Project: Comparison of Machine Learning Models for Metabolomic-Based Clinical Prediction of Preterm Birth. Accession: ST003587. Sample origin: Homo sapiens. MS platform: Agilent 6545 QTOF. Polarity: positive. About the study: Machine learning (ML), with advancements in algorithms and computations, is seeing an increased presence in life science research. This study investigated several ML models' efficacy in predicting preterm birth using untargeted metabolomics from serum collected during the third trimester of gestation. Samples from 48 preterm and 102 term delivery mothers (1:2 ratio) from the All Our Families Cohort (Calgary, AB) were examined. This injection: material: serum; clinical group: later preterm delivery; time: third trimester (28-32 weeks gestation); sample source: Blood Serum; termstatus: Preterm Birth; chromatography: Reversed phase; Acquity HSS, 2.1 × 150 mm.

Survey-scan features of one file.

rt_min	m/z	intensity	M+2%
4.87	461.292	8.7e2	-
4.87	893.517	6.4e2	-
4.87	195.149	4.7e2	-
4.87	749.448	4.6e2	-
4.87	231.121	4.4e2	-
4.87	650.735	4.4e2	-
4.87	997.579	9.5e2	-
4.88	229.104	2.8e3	-
4.88	212.125	2.2e3	-
4.88	942.045	9.9e2	-
4.88	465.229	8.8e2	-
4.88	754.439	8.3e2	-
4.88	789.463	8.0e2	-
4.88	837.483	7.3e2	-
4.88	472.283	6.7e2	-
4.88	483.776	6.5e2	-
4.88	135.091	5.2e2	-
4.88	846.506	2.9e3	-
4.88	352.164	1.4e3	-
4.88	257.135	5.5e2	-
4.88	902.021	4.7e2	-
4.89	372.225	9.8e2	-
4.89	949.053	5.0e2	-
4.89	360.174	6.2e2	-
4.89	315.136	5.2e2	-
4.89	958.056	4.8e2	-
4.90	594.343	1.5e3	-
4.90	809.471	8.6e2	-
4.90	900.529	7.1e2	-
4.90	140.107	5.4e2	-
4.90	162.088	5.4e2	-
4.90	543.313	5.2e2	-
4.90	227.088	4.7e2	-
4.91	703.413	9.3e2	-
4.91	997.078	8.3e2	-
4.92	239.124	2.5e3	-
4.92	539.311	9.8e2	-
4.92	899.532	9.2e2	-
4.92	893.017	5.4e2	-
4.92	527.817	5.4e2	-
4.92	956.556	4.9e2	-
4.92	638.884	4.4e2	-
4.92	483.287	8.3e2	-
4.93	182.190	7.0e2	-
4.93	948.550	5.3e2	-
4.93	657.369	8.5e2	-
4.93	297.093	6.2e2	-
4.93	901.523	4.5e2	-
4.93	713.414	4.5e2	-
4.93	486.189	4.4e2	-
4.94	199.093	2.3e3	-
4.94	340.177	1.7e3	-
4.94	348.206	8.7e2	-
4.94	516.826	7.5e2	-
4.94	998.581	4.9e2	-
4.94	572.862	4.3e2	-
4.94	809.973	6.2e2	-
4.94	601.351	5.7e2	-
4.94	345.187	4.3e2	-
4.95	705.412	1.7e3	-
4.95	636.371	7.1e2	-
4.95	387.161	6.2e2	-
4.95	824.480	4.9e2	66
4.95	435.218	4.8e2	-
4.95	123.080	4.6e2	-
4.96	238.143	7.1e2	-
4.96	327.140	6.6e2	-
4.96	628.393	5.0e2	-
4.96	650.380	1.3e3	-
4.96	109.064	7.1e2	-
4.96	848.502	5.0e2	-
4.97	191.115	1.5e3	-
4.97	140.095	9.1e2	-
4.97	279.180	8.3e2	-
4.97	761.948	7.4e2	-
4.97	865.505	6.7e2	-
4.97	747.438	5.9e2	-
4.97	595.346	5.1e2	-
4.97	976.071	4.7e2	-
4.97	639.386	4.6e2	-
4.97	169.086	6.5e2	-
4.97	921.040	6.2e2	-
4.97	991.580	4.7e2	-
4.97	815.482	4.3e2	-
4.98	572.359	6.5e2	-
4.98	583.350	5.4e2	-
4.98	566.330	4.3e2	-
4.98	465.265	1.5e3	-
4.98	382.187	6.9e2	-
4.98	657.383	4.8e2	-
4.98	880.514	4.8e2	-
4.99	649.876	1.5e3	-
4.99	213.146	9.4e2	-
4.99	165.088	7.3e2	-
4.99	920.538	6.8e2	-
4.99	814.480	6.8e2	-
4.99	627.894	5.6e2	-
5.00	760.945	1.4e3	-
5.00	196.094	9.5e2	-
5.00	976.572	6.7e2	-
5.00	293.097	4.7e2	-
5.00	706.413	7.3e2	-
5.00	656.884	5.3e2	-
5.00	694.417	4.9e2	-
5.00	762.447	4.5e2	-
5.01	179.063	3.0e3	-
5.01	509.254	1.1e3	-
5.01	281.098	6.1e2	-
5.02	231.122	1.5e3	-
5.02	164.557	7.5e2	-
5.02	691.412	6.1e2	-
5.02	175.073	1.2e3	-
5.02	683.425	4.8e2	-
5.02	712.919	4.6e2	-
5.03	761.447	1.7e3	-
5.03	705.912	1.3e3	-
5.03	372.224	6.9e2	-
5.03	816.480	1.7e3	-
5.03	362.189	1.4e3	-
5.03	219.062	1.0e3	-
5.03	105.033	8.8e2	-
5.03	873.514	4.8e2	-
5.03	131.001	4.5e2	-
5.03	803.477	4.4e2	-
5.04	712.418	5.3e2	-
5.04	802.478	5.2e2	-
5.04	767.952	5.1e2	-
5.04	925.546	4.8e2	-
5.04	858.504	4.8e2	-
5.04	281.032	4.5e2	-
5.04	955.556	4.3e2	-
5.04	111.080	1.2e3	-
5.04	353.155	1.0e3	-
5.04	880.014	4.5e2	-
5.05	181.083	2.8e3	-
5.05	211.093	9.6e2	-
5.05	361.182	9.1e2	-
5.05	153.090	8.5e2	-
5.05	257.098	5.8e2	-
5.05	974.567	4.9e2	-
5.05	255.119	2.3e3	-
5.05	235.094	1.0e3	-
5.06	114.091	9.6e2	-
5.06	95.085	5.1e2	-
5.07	823.485	6.3e2	-
5.07	935.547	5.5e2	-
5.07	219.098	5.4e2	-
5.07	404.200	4.6e2	-
5.07	991.085	4.6e2	-
5.07	913.542	4.4e2	-
5.07	244.107	4.3e2	-
5.08	927.547	1.4e3	-
5.08	872.013	1.3e3	-
5.08	401.176	1.2e3	-
5.08	817.481	8.9e2	-
5.08	199.093	3.0e3	-
5.08	983.080	1.0e3	-
5.08	969.569	4.6e2	-
5.08	253.140	4.6e2	-
5.08	240.093	4.5e2	-
5.09	873.016	8.9e2	-
5.09	217.044	4.8e2	-
5.09	124.557	2.0e3	-
5.09	212.059	1.2e3	-
5.09	221.114	1.1e3	-
5.09	281.173	8.9e2	-
5.09	257.171	6.2e2	-
5.09	359.166	4.5e2	-
5.10	177.088	2.0e3	-
5.10	279.083	1.4e3	-
5.10	159.536	6.3e2	-
5.10	936.544	4.3e2	-
5.10	251.184	2.1e3	-
5.10	145.070	1.1e3	-
5.10	509.291	8.8e2	-
5.10	984.582	5.9e2	-
5.10	935.054	5.8e2	-
5.10	199.130	4.5e2	-
5.11	150.089	1.5e3	-
5.11	104.043	1.1e3	-
5.11	879.019	4.7e2	-
5.12	335.136	1.5e3	-
5.12	384.203	1.0e3	-
5.12	213.146	4.3e2	-
5.12	934.551	5.3e2	-
5.12	259.151	4.7e2	-
5.13	287.145	1.4e3	-
5.13	207.062	1.3e3	-
5.13	553.281	9.9e2	-
5.14	483.292	6.9e2	-
5.14	267.994	5.1e2	-
5.15	232.985	1.2e3	-
5.15	337.124	9.9e2	-
5.15	594.359	5.7e2	-
5.15	167.070	5.5e2	-
5.17	990.587	5.8e2	-
5.17	109.101	5.0e2	-
5.18	163.549	7.2e2	-
5.18	143.035	5.0e2	-
5.18	157.133	4.4e2	-
